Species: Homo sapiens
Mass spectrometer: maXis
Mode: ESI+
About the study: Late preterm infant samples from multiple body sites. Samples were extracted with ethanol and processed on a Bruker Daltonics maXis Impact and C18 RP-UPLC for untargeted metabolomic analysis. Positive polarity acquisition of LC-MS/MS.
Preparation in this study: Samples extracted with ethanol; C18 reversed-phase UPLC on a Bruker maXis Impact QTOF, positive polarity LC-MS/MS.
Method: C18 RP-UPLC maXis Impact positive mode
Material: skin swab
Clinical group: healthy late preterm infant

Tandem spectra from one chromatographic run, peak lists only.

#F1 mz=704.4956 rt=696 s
365.136, 999; 467.307, 178; 389.252, 156; 438.287, 139; 447.294, 130; 380.244, 123; 366.140, 116; 621.414, 102; 563.380, 92; 438.790, 87; 496.327, 81; 233.180, 79; 409.260, 78; 115.080, 75; 351.226, 75; 505.332, 75; 186.130, 73; 244.174, 70

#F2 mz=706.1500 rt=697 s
706.147, 999; 365.137, 613; 366.139, 154; 467.309, 73; 438.792, 62; 438.284, 60; 621.414, 57; 409.271, 55; 447.290, 51; 351.224, 48; 679.469, 46; 313.202, 43; 467.816, 41; 505.330, 38; 563.377, 36; 583.391, 36; 408.258, 35; 380.246, 34

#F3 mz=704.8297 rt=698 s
365.137, 999; 366.139, 184; 409.270, 175; 621.416, 166; 496.333, 162; 117.092, 137; 467.309, 132; 505.337, 118; 447.295, 114; 389.249, 112; 115.075, 111; 496.832, 104; 380.250, 103; 679.460, 97; 157.121, 96; 525.352, 84; 438.793, 79; 409.770, 77

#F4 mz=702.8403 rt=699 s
365.137, 999; 447.288, 501; 467.313, 489; 438.790, 471; 389.253, 470; 505.335, 465; 409.267, 421; 117.092, 394; 679.461, 375; 438.287, 372; 525.351, 342; 525.850, 326; 496.329, 320; 467.814, 317; 563.381, 312; 621.419, 251; 186.120, 245; 175.135, 232

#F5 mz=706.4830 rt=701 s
706.483, 999; 365.137, 212; 467.311, 60; 366.139, 55; 389.248, 52; 496.327, 51; 679.458, 51; 621.421, 47; 505.336, 44; 438.288, 44; 409.263, 44; 447.292, 37; 467.808, 32; 525.350, 30; 563.376, 29; 438.794, 28; 380.244, 26; 117.091, 26

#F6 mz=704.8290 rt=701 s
365.135, 999; 679.467, 344; 447.291, 293; 467.309, 263; 366.140, 260; 409.263, 247; 389.250, 246; 438.289, 219; 380.244, 204; 621.414, 202; 505.336, 192; 438.792, 185; 525.351, 179; 563.365, 166; 233.174, 141; 554.873, 131; 409.770, 127; 496.333, 118

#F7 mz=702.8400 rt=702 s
365.136, 999; 409.268, 857; 447.294, 751; 467.308, 724; 496.326, 632; 438.284, 628; 505.330, 604; 389.251, 564; 525.351, 493; 679.460, 490; 117.092, 448; 438.788, 436; 380.247, 413; 175.133, 408; 409.767, 390; 680.472, 374; 563.379, 340; 496.833, 340

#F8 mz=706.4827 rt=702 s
706.482, 999; 365.137, 144; 467.309, 67; 438.290, 52; 496.330, 46; 447.296, 44; 621.417, 42; 679.457, 42; 409.265, 40; 380.244, 37; 389.248, 35; 563.378, 34; 505.336, 33; 525.351, 29; 438.793, 28; 371.242, 24; 525.849, 24; 351.224, 24

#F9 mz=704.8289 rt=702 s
365.135, 999; 447.292, 511; 467.309, 485; 438.288, 454; 496.328, 370; 505.336, 367; 380.247, 357; 409.267, 340; 467.811, 326; 621.419, 321; 679.458, 309; 389.249, 295; 117.090, 293; 496.828, 254; 563.378, 251; 525.351, 245; 366.143, 224; 554.367, 194

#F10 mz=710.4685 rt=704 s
706.818, 999; 707.151, 680; 707.484, 272; 365.137, 213; 706.483, 172; 707.822, 101; 366.140, 69; 708.158, 36; 706.151, 20

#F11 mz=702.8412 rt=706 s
438.288, 999; 409.266, 964; 467.307, 710; 496.329, 663; 505.333, 660; 621.417, 601; 389.250, 580; 447.292, 567; 380.247, 539; 365.134, 538; 679.457, 513; 496.831, 430; 467.808, 388; 563.375, 376; 438.790, 347; 525.353, 324; 554.366, 313; 117.091, 280

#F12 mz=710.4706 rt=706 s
706.817, 999; 707.152, 608; 707.484, 273; 365.136, 156; 706.481, 144; 707.822, 96; 366.139, 47; 708.158, 22

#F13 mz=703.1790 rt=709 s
447.294, 999; 438.286, 988; 467.311, 984; 496.331, 923; 621.417, 810; 409.267, 778; 365.133, 733; 679.459, 684; 380.245, 619; 438.788, 594; 389.252, 588; 525.349, 571; 505.335, 545; 563.379, 530; 467.814, 525; 409.768, 507; 175.133, 481; 186.123, 472

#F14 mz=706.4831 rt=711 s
706.483, 999; 365.136, 71; 467.308, 51; 409.267, 49; 438.286, 49; 496.331, 43; 447.293, 40; 679.461, 37; 438.792, 35; 380.244, 34; 563.376, 30; 525.352, 29; 505.337, 27; 389.253, 27; 621.418, 23; 496.828, 23; 467.811, 21; 351.224, 18

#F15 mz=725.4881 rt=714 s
725.493, 999; 706.825, 104; 563.384, 85; 706.149, 78; 438.283, 74; 409.263, 71; 467.309, 55; 389.259, 53; 554.376, 52; 337.104, 49; 447.299, 49; 380.246, 47; 525.349, 47; 621.410, 47; 496.331, 45

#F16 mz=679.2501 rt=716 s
365.136, 999; 337.103, 487; 366.140, 190; 338.105, 83; 677.406, 66; 367.140, 46

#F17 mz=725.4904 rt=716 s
725.494, 999; 157.101, 62; 380.247, 59; 525.348, 50; 467.311, 50; 117.093, 47; 438.285, 44; 679.459, 44; 409.259, 40; 706.146, 39; 505.330, 37; 447.291, 35; 496.836, 35; 496.329, 34; 175.133, 33; 583.878, 33

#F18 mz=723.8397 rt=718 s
409.268, 999; 679.466, 937; 447.292, 862; 496.323, 800; 117.090, 782; 380.250, 782; 389.247, 751; 467.312, 726; 157.123, 720; 438.282, 720; 505.337, 714; 563.377, 701; 175.133, 633; 621.422, 596; 612.410, 571; 157.103, 552; 496.828, 540; 247.833, 484

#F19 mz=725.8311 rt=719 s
725.828, 999; 409.269, 68; 496.829, 55; 438.287, 48; 679.463, 42; 380.248, 42; 351.223, 41; 496.335, 40; 563.376, 39; 554.872, 38; 621.412, 34; 583.387, 33; 409.764, 31; 554.368, 30; 525.346, 28; 438.787, 28; 447.295, 27; 612.406, 25

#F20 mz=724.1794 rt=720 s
409.269, 999; 496.330, 985; 380.246, 731; 438.294, 718; 447.294, 681; 496.836, 618; 525.348, 577; 467.801, 559; 554.371, 527; 505.338, 490; 467.304, 486; 621.419, 454; 622.431, 413; 525.850, 386; 117.091, 363

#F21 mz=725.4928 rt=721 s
725.495, 999; 438.288, 66; 409.267, 44; 496.330, 42; 447.291, 39; 467.809, 38; 467.307, 36; 679.462, 36; 563.376, 35; 525.343, 33; 389.253, 31; 505.341, 30; 429.286, 27; 621.426, 27; 400.255, 26; 438.791, 25; 525.860, 25; 680.457, 24

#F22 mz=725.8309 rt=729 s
725.829, 999; 467.302, 15; 438.286, 15; 380.246, 14; 409.271, 13; 157.104, 13; 467.811, 13; 496.330, 12; 313.198, 11; 389.250, 11; 438.791, 10; 621.415, 9; 563.375, 9; 505.329, 9; 447.290, 8; 525.851, 8; 706.150, 8; 496.828, 8

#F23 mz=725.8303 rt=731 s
725.834, 999; 226.952, 68; 320.861, 54; 706.156, 31; 317.900, 31; 467.307, 29; 525.355, 26; 389.253, 24; 158.961, 23; 409.267, 22; 388.852, 21; 409.777, 21; 252.872, 19; 313.203, 19; 306.893, 17; 447.299, 17; 679.464, 16; 467.805, 16

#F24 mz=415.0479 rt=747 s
149.060, 999; 105.034, 298; 283.027, 246; 238.999, 217; 212.984, 192; 150.062, 126; 150.984, 97; 168.996, 83; 195.011, 69; 265.017, 61; 284.028, 51; 257.009, 44; 230.998, 43; 177.000, 38; 240.003, 28; 194.975, 27; 220.991, 26; 106.035, 25
